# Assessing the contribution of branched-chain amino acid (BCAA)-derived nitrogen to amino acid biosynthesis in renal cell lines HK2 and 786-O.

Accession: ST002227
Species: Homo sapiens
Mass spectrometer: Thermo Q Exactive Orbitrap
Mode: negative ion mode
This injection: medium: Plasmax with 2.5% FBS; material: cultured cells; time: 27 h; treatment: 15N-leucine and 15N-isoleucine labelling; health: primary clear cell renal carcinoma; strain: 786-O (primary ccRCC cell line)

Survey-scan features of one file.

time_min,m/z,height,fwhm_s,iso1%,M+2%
17.92,130.963,5.8e4,64,-,-
17.95,123.902,6.3e5,12,-,-
17.95,107.934,4.1e5,33,-,-
17.95,194.868,1.4e5,103,-,-
17.95,116.035,7.8e4,290,-,-
17.97,125.900,1.7e5,14,-,-
17.97,140.965,1.7e5,73,-,-
17.97,136.962,9.8e4,65,-,-
17.97,219.163,7.1e4,10,-,-
18.03,118.951,1.5e5,54,-,-
18.03,93.019,6.9e4,20,-,-
18.05,118.918,9.6e4,15,-,-
18.10,125.900,2.2e5,11,-,-
18.10,134.985,1.6e5,89,-,-
18.10,505.986,4.6e4,115,-,-
18.12,116.928,7.2e5,14,-,-
18.14,84.009,5.5e5,9,-,-
18.14,405.845,6.2e4,51,-,-
18.16,98.024,2.3e5,26,-,-
18.18,78.959,1.1e5,194,-,-
18.18,160.935,5.9e4,51,-,-
18.18,306.075,5.0e4,9,-,-
18.18,115.920,4.8e4,17,-,-
18.20,120.972,2.1e5,27,-,-
18.20,219.184,7.1e4,19,-,-
18.20,617.773,5.0e4,25,-,-
18.20,564.790,5.0e4,47,-,-
18.24,107.934,3.9e5,6,-,-
18.26,160.849,7.5e4,46,-,-
18.26,158.851,5.4e4,19,-,-
18.26,178.815,5.2e4,42,-,-
18.26,132.923,5.1e4,62,-,-
18.26,670.755,5.0e4,40,-,-
18.29,157.123,8.3e5,28,-,-
18.29,123.902,6.2e5,20,-,-
18.29,200.932,8.6e4,73,-,-
18.29,458.827,6.6e4,28,-,-
18.29,546.823,5.3e4,33,-,-
18.31,125.900,2.0e5,15,-,-
18.33,219.184,7.7e4,131,-,-
18.35,367.881,1.2e5,29,-,-
18.35,311.890,7.9e4,59,-,-
18.35,178.975,5.5e4,93,-,-
18.35,556.803,4.7e4,15,-,-
18.37,100.974,4.7e4,10,-,-
18.39,156.951,9.8e4,9,-,-
18.39,450.840,6.4e4,37,-,-
18.39,516.787,4.9e4,44,-,-
18.41,662.770,5.1e4,9,-,-
18.43,417.855,6.5e4,47,-,-
18.46,101.980,2.9e5,78,-,-
18.46,125.900,2.2e5,21,-,-
18.46,397.858,9.9e4,55,-,-
18.48,364.872,9.2e4,42,-,-
18.50,425.841,5.9e4,33,-,-
18.50,134.973,4.6e4,13,-,-
18.52,344.876,8.8e4,60,-,-
18.52,219.163,6.6e4,164,-,-
18.52,606.778,5.3e4,44,-,-
18.54,105.936,8.1e5,27,-,-
18.54,129.092,4.5e5,198,-,-
18.54,107.934,3.5e5,12,-,-
18.54,76.970,2.0e5,18,-,-
18.54,214.832,5.2e4,98,-,-
18.56,138.019,5.5e5,26,-,-
18.56,100.996,4.8e4,28,-,-
18.58,500.813,7.7e4,89,-,-
18.61,76.970,1.7e5,12,-,-
18.65,125.900,1.6e5,13,-,-
18.65,291.894,1.1e5,87,-,-
18.78,120.972,2.6e5,36,-,-
18.82,125.900,1.6e5,10,-,-
18.82,414.846,4.8e4,79,-,-
18.86,146.965,5.5e5,30,-,-
18.86,115.003,7.3e4,64,-,-
18.93,195.905,6.2e5,91,8,-
18.93,140.978,3.6e5,30,-,-
18.93,117.928,3.0e5,127,-,-
18.93,272.882,2.8e5,62,-,-
18.93,192.911,1.8e5,75,-,-
18.93,196.902,1.4e5,96,-,-
18.93,114.934,1.4e5,52,-,-
18.93,273.882,7.2e4,13,-,-
18.95,105.936,5.9e5,16,-,-
18.95,95.980,2.8e5,209,-,-
18.97,84.009,4.9e5,16,-,-
18.97,116.959,4.0e5,16,-,-
18.97,134.961,2.2e5,67,-,-
18.97,102.056,2.0e5,82,-,-
18.99,157.123,8.1e5,16,-,-
18.99,125.900,1.4e5,10,-,-
19.08,78.919,1.6e5,59,-,-
19.10,120.972,2.9e5,21,-,-
19.10,80.917,1.8e5,55,-,-
19.14,125.900,1.5e5,9,-,-
19.17,308.882,7.0e4,165,-,-
19.21,157.123,8.3e5,10,-,-
19.21,146.965,7.0e5,66,-,-
19.30,138.019,5.2e5,14,-,-
19.30,96.960,9.3e4,222,-,-
19.34,105.936,5.9e5,14,-,-
19.34,80.917,2.0e5,9,-,-
19.34,125.900,1.5e5,10,-,-
19.36,123.902,4.3e5,79,-,-
19.36,346.844,4.9e4,106,-,-
19.38,76.970,1.7e5,29,-,-
19.40,157.123,8.5e5,10,-,-
19.42,102.056,1.9e5,101,-,-
19.45,138.019,5.1e5,23,-,-
19.45,125.900,1.5e5,13,-,-
19.45,115.003,7.9e4,21,-,-
19.47,341.868,6.9e4,96,-,-
19.51,98.024,2.3e5,206,-,-
19.51,361.864,5.9e4,53,-,-
19.53,80.917,2.0e5,14,-,-
19.62,84.009,4.3e5,9,-,-
19.66,154.947,2.1e5,134,-,-
19.66,125.900,1.3e5,12,-,-
19.66,115.003,8.8e4,13,-,-
19.73,121.029,6.2e5,40,-,-
19.75,85.029,1.5e5,47,-,-
19.77,80.917,1.9e5,12,-,-
19.81,76.970,1.8e5,14,-,-
19.86,78.919,1.7e5,45,-,-
19.97,125.900,1.4e5,18,-,-
19.99,84.009,4.5e5,25,-,-
20.01,143.915,1.9e5,133,-,-
20.01,288.886,1.0e5,283,-,-
20.01,152.926,6.4e4,153,-,-
20.01,92.967,5.1e4,109,-,-
20.03,115.003,8.5e4,29,-,-
20.03,194.951,4.9e4,123,-,-
20.09,138.019,5.3e5,30,-,-
20.09,76.970,1.7e5,5,-,-
20.09,125.899,1.3e5,8,-,-
20.12,84.009,4.2e5,13,-,-
20.12,78.919,1.7e5,29,-,-
20.14,157.123,8.3e5,38,-,-
20.14,118.918,6.1e4,29,-,-
20.18,76.970,1.6e5,10,-,-
20.18,85.029,1.5e5,18,-,-
20.20,255.900,6.4e4,61,-,-
20.25,125.900,1.3e5,9,-,-
20.31,84.009,4.2e5,16,6,-
20.36,76.970,1.5e5,8,-,-
20.42,138.019,4.9e5,5,-,-
20.44,105.936,5.0e5,12,-,-
20.44,120.972,3.8e5,17,-,-
20.47,125.900,1.5e5,15,-,-
20.51,165.019,2.5e5,245,-,-
20.51,255.900,6.3e4,67,-,-
20.53,428.825,4.9e4,141,-,-
20.55,94.964,1.4e5,199,-,-
20.57,84.009,4.2e5,9,-,-
20.57,76.970,1.7e5,10,-,-
20.57,118.009,1.2e5,228,-,-
20.59,115.003,7.4e4,34,-,-
20.64,157.123,8.0e5,6,-,-
20.64,123.902,4.0e5,15,-,-
20.64,191.019,1.7e5,159,-,-
20.66,105.936,4.3e5,12,-,-
20.66,120.972,4.1e5,61,-,-
20.68,172.969,1.8e5,154,-,-
20.68,85.029,1.4e5,15,-,-
20.70,138.019,5.2e5,48,-,-
20.70,190.918,8.9e4,136,-,-
20.72,134.961,2.8e5,135,-,-
20.74,98.967,7.9e4,268,-,-
20.77,148.961,6.5e4,76,-,-
20.79,157.123,8.1e5,9,-,-
20.79,250.947,4.6e4,126,-,-
20.81,168.960,1.2e5,118,-,-
20.83,164.939,9.9e4,143,-,-
20.85,154.959,7.5e4,166,-,-
20.89,125.900,1.4e5,27,-,-
20.89,256.890,1.2e5,136,-,-
20.89,147.030,5.3e4,48,-,-
20.92,388.833,6.7e4,128,-,-
20.92,322.861,6.2e4,111,-,-
20.92,235.904,5.6e4,67,-,-
20.94,152.035,1.7e5,102,-,-
20.96,105.936,4.7e5,12,-,-
20.98,85.029,1.4e5,17,-,-
21.02,129.092,4.0e5,34,-,-
21.02,78.919,1.6e5,35,-,-
21.04,125.900,1.3e5,6,-,-
21.07,99.925,1.3e5,189,-,-
21.09,121.029,6.4e5,48,-,-
21.09,123.902,4.6e5,27,-,-
21.11,305.873,4.8e4,28,-,-
21.15,125.900,1.5e5,7,-,-
21.17,78.919,2.0e5,10,-,-
21.17,284.267,5.3e4,14,-,-
21.24,105.936,7.7e5,17,-,-
21.24,80.917,2.7e5,14,-,-
21.28,219.166,5.3e4,8,-,-
21.32,235.121,9.8e4,23,-,-
21.35,107.934,4.5e5,12,-,-
21.35,78.919,2.2e5,14,-,-
21.37,142.917,2.0e5,209,-,-
21.37,76.970,1.6e5,16,-,-
21.37,286.238,4.9e4,16,-,-
21.39,355.187,4.7e4,17,-,-
21.43,80.917,2.9e5,5,-,-
21.48,167.851,4.5e5,29,-,-
21.50,138.019,5.5e5,16,-,-
21.50,140.919,1.9e5,226,-,-
21.56,169.849,7.5e5,31,-,-
21.56,107.934,5.1e5,13,-,-
21.56,129.092,4.2e5,9,-,-
21.56,80.917,2.5e5,10,-,-
21.56,78.919,2.1e5,9,-,-
21.56,83.036,8.0e4,95,-,-
21.61,76.970,1.6e5,6,-,-
21.63,96.969,7.2e5,68,-,-
21.63,272.882,3.5e5,6,-,-
21.63,143.915,2.4e5,72,-,-
21.63,118.926,7.8e4,6,-,-
21.63,139.975,6.4e4,6,-,-
21.63,273.882,6.3e4,8,-,-
21.63,146.045,4.8e4,4,-,-
21.65,138.019,5.5e5,13,-,-
21.67,157.123,8.3e5,12,-,-
21.67,78.919,2.1e5,22,-,-
21.74,125.900,3.6e5,94,-,-
21.74,80.917,2.9e5,12,-,-
21.74,133.014,1.1e5,7,-,-
21.76,248.972,3.7e5,39,-,-
21.80,205.159,3.0e5,27,17,-
21.80,118.918,9.3e4,12,-,-
21.87,121.029,6.4e5,18,-,-
21.87,107.934,5.5e5,23,-,-
21.91,94.993,6.5e5,7,-,-
21.95,80.917,2.2e5,13,-,-
22.04,138.019,5.9e5,22,-,-
22.04,118.918,1.2e5,12,-,-
22.08,169.849,7.0e5,21,-,-
22.08,107.934,5.5e5,16,-,-
22.08,76.970,1.5e5,17,-,-
22.10,219.210,4.7e4,26,-,-
22.15,121.029,6.2e5,17,-,-
22.19,144.975,5.3e5,23,-,-
22.19,84.009,4.7e5,70,-,-
22.19,80.917,2.0e5,9,-,-
22.32,121.029,6.3e5,8,-,-
22.34,123.902,7.5e5,60,-,-
22.34,107.934,6.3e5,13,-,-
22.34,144.975,5.0e5,5,-,-
22.34,154.947,4.1e5,91,-,-
22.41,84.009,4.6e5,11,-,-
22.49,144.975,4.8e5,16,-,-
22.49,76.970,1.6e5,8,-,-
22.52,311.890,8.0e4,132,-,-
22.54,146.965,8.1e5,14,-,-
22.54,138.019,5.6e5,9,-,-
22.56,121.029,6.0e5,16,-,-
22.56,219.166,7.3e4,38,-,-
22.61,84.009,4.4e5,10,-,-
22.65,138.019,6.0e5,5,-,-
22.65,78.919,1.6e5,34,-,-
22.69,121.029,6.1e5,40,-,-
22.71,118.918,1.2e5,5,-,-
22.71,341.868,7.1e4,75,-,-
22.71,414.846,5.9e4,109,-,-
22.80,107.934,5.3e5,9,-,-
22.82,157.123,8.5e5,9,-,-
22.84,129.092,4.3e5,103,-,-
22.86,107.934,5.2e5,8,-,-
22.86,219.166,8.3e4,14,-,-
22.88,138.019,5.9e5,18,-,-
22.88,144.975,4.8e5,43,-,-
23.02,107.934,5.6e5,12,-,-
23.02,76.970,1.6e5,20,-,-
23.10,78.919,1.2e5,31,-,-
23.15,138.019,5.9e5,13,-,-
23.15,76.970,1.5e5,15,-,-
23.21,102.056,1.9e5,236,-,-
23.23,94.993,2.3e5,13,-,-
23.28,138.019,5.7e5,5,-,-
23.28,125.900,2.6e5,70,-,-
23.30,107.934,5.7e5,13,-,-
23.30,154.947,4.9e5,71,-,-
23.30,447.832,4.9e4,98,-,-
23.34,98.024,2.3e5,120,-,-
23.36,138.019,5.7e5,5,-,-
23.39,118.918,7.3e4,7,-,-
23.45,121.029,6.1e5,28,-,-
23.45,84.009,4.4e5,25,6,-
23.45,96.969,2.8e5,60,-,-
23.53,138.019,5.8e5,12,-,-
23.53,76.970,1.5e5,8,-,-
23.56,116.928,2.9e5,21,-,-
23.58,146.965,6.4e5,13,-,-
23.58,129.092,4.5e5,50,-,-
23.64,138.019,5.8e5,14,-,-
23.64,107.934,5.4e5,16,-,-
23.73,76.970,1.7e5,10,-,-
23.80,146.965,6.7e5,19,-,-
23.80,121.029,5.8e5,5,-,-
23.84,107.934,5.4e5,12,-,-
23.84,103.999,2.3e5,83,-,-
23.86,116.928,2.5e5,15,-,-
23.88,138.019,6.2e5,7,-,-
23.88,121.029,6.0e5,7,-,-
23.90,76.970,1.7e5,9,-,-
23.92,144.975,4.5e5,30,-,-
24.07,138.019,6.1e5,13,-,-
24.10,116.928,2.5e5,18,-,-
24.20,76.970,1.5e5,19,-,-
24.23,146.965,6.5e5,22,-,-
24.27,129.092,4.1e5,13,-,-
24.31,144.975,4.2e5,8,-,-
24.33,138.019,6.0e5,14,-,-
24.42,107.934,5.8e5,15,-,-
24.42,116.928,2.4e5,10,-,-
24.44,85.029,1.6e5,200,-,-
24.44,94.993,1.1e5,6,-,-
24.53,84.009,4.4e5,23,-,-
24.55,123.902,7.3e5,44,-,-
24.55,144.975,4.5e5,6,-,-
24.57,219.166,7.6e4,60,-,-
24.64,144.975,4.1e5,12,-,-
24.64,116.928,2.6e5,28,-,-
24.64,76.970,1.6e5,34,-,-
24.66,146.965,6.6e5,14,-,-
24.68,107.934,5.3e5,7,-,-
24.79,107.934,5.0e5,10,-,-
24.92,144.975,4.1e5,6,-,-
